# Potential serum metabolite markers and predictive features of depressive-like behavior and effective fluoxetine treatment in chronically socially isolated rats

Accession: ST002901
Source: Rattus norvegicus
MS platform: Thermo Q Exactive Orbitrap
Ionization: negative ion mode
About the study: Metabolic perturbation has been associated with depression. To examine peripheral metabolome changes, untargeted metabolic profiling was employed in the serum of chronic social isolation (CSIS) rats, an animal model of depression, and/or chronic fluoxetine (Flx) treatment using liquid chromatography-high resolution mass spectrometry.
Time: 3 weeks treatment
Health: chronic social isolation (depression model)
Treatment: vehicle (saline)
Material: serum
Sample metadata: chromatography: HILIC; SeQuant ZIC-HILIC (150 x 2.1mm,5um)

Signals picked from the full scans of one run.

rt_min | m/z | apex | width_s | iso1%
7.36 | 221.9818 | 2.2e4 | 13 | -
7.36 | 189.9323 | 1.8e4 | 26 | -
7.36 | 175.0731 | 1.3e4 | 33 | -
7.36 | 82.9464 | 1.2e4 | 44 | -
7.36 | 109.0421 | 1.2e4 | 27 | -
7.36 | 277.0735 | 1.2e4 | 26 | -
7.41 | 112.9870 | 4.2e5 | 59 | 3
7.41 | 195.8115 | 4.0e5 | 17 | -
7.41 | 129.0570 | 3.7e5 | 39 | -
7.41 | 86.0001 | 2.6e5 | 23 | -
7.41 | 126.9371 | 2.5e5 | 39 | -
7.41 | 199.8056 | 2.5e5 | 17 | -
7.41 | 134.8663 | 2.0e5 | 23 | -
7.41 | 187.0426 | 2.0e5 | 30 | 8
7.41 | 155.8753 | 1.1e5 | 23 | -
7.41 | 187.8617 | 1.1e5 | 16 | -
7.41 | 83.0254 | 9.1e4 | 33 | -
7.41 | 189.8588 | 7.7e4 | 16 | -
7.41 | 136.8644 | 6.9e4 | 67 | -
7.41 | 242.0520 | 6.3e4 | 27 | -
7.41 | 255.8223 | 6.2e4 | 13 | -
7.41 | 157.8730 | 5.9e4 | 20 | -
7.41 | 257.8193 | 5.8e4 | 13 | -
7.41 | 89.0349 | 5.4e4 | 13 | -
7.41 | 129.0206 | 4.8e4 | 30 | -
7.41 | 115.0221 | 4.7e4 | 26 | -
7.41 | 160.8979 | 4.3e4 | 33 | -
7.41 | 201.8027 | 4.1e4 | 17 | -
7.41 | 157.0127 | 3.8e4 | 30 | -
7.41 | 236.0567 | 3.4e4 | 33 | -
7.41 | 269.0877 | 3.0e4 | 33 | -
7.41 | 248.9219 | 2.5e4 | 26 | -
7.41 | 322.0960 | 2.5e4 | 27 | -
7.41 | 217.0301 | 2.4e4 | 27 | -
7.41 | 214.8806 | 2.2e4 | 13 | -
7.41 | 125.8744 | 2.0e4 | 20 | -
7.41 | 193.8162 | 1.9e4 | 13 | -
7.41 | 159.8705 | 1.9e4 | 17 | -
7.41 | 94.0055 | 1.8e4 | 36 | -
7.41 | 103.0047 | 1.7e4 | 26 | -
7.41 | 164.8918 | 1.6e4 | 20 | -
7.41 | 483.1512 | 1.6e4 | 13 | -
7.41 | 256.0595 | 1.5e4 | 27 | -
7.41 | 118.0172 | 1.4e4 | 40 | -
7.41 | 146.0371 | 1.3e4 | 27 | -
7.41 | 165.0314 | 1.2e4 | 40 | -
7.41 | 226.0653 | 1.1e4 | 37 | -
7.41 | 132.0761 | 1.1e4 | 23 | -
7.41 | 161.0273 | 1.0e4 | 23 | -
7.41 | 102.9579 | 1.0e4 | 17 | -
7.47 | 171.0785 | 2.7e5 | 16 | 9
7.47 | 162.8401 | 2.5e5 | 16 | -
7.47 | 231.9319 | 1.7e5 | 73 | -
7.47 | 205.9971 | 1.3e5 | 10 | -
7.47 | 431.0982 | 9.1e4 | 13 | -
7.47 | 178.8813 | 8.2e4 | 33 | -
7.47 | 164.8370 | 7.3e4 | 13 | -
7.47 | 287.6117 | 4.1e4 | 13 | -
7.47 | 141.8691 | 4.1e4 | 13 | -
7.47 | 144.1041 | 3.7e4 | 20 | -
7.47 | 288.6195 | 3.6e4 | 16 | 45
7.47 | 167.0184 | 3.4e4 | 13 | -
7.47 | 163.9092 | 3.3e4 | 23 | -
7.47 | 324.1123 | 3.2e4 | 26 | -
7.47 | 187.9426 | 3.0e4 | 27 | -
7.47 | 79.9570 | 2.8e4 | 16 | -
7.47 | 124.0085 | 2.4e4 | 16 | -
7.47 | 143.8662 | 2.2e4 | 13 | -
7.47 | 89.0428 | 2.1e4 | 44 | -
7.47 | 232.9320 | 1.8e4 | 40 | -
7.47 | 259.8160 | 1.8e4 | 13 | -
7.47 | 185.1191 | 1.7e4 | 47 | -
7.47 | 127.0889 | 1.7e4 | 13 | -
7.47 | 796.5123 | 1.6e4 | 20 | -
7.47 | 192.9294 | 1.5e4 | 26 | -
7.47 | 204.0519 | 1.3e4 | 13 | -
7.47 | 119.0264 | 1.1e4 | 27 | -
7.52 | 810.5295 | 3.0e5 | 13 | 53
7.52 | 252.0431 | 1.8e5 | 16 | -
7.52 | 199.9973 | 8.7e4 | 16 | -
7.52 | 89.0162 | 5.1e4 | 33 | -
7.52 | 418.0273 | 4.8e4 | 13 | -
7.52 | 481.2361 | 4.3e4 | 20 | -
7.52 | 188.0935 | 4.2e4 | 10 | -
7.52 | 520.2317 | 1.9e4 | 13 | -
7.52 | 354.1194 | 1.9e4 | 16 | -
7.52 | 826.5614 | 1.4e4 | 13 | -
7.52 | 160.0626 | 1.3e4 | 16 | -
7.52 | 803.5649 | 9.4e3 | 20 | -
7.58 | 252.7366 | 4.6e5 | 23 | -
7.58 | 285.7076 | 4.3e5 | 10 | -
7.58 | 206.9769 | 4.0e5 | 16 | 18
7.58 | 287.7052 | 3.9e5 | 10 | -
7.58 | 166.0010 | 3.5e5 | 16 | 19
7.58 | 248.7409 | 3.0e5 | 20 | -
7.58 | 333.0075 | 2.1e5 | 13 | -
7.58 | 254.7341 | 9.6e4 | 20 | -
7.58 | 144.0313 | 5.5e4 | 33 | -
7.58 | 89.0342 | 5.2e4 | 70 | -
7.58 | 788.5449 | 4.9e4 | 13 | -
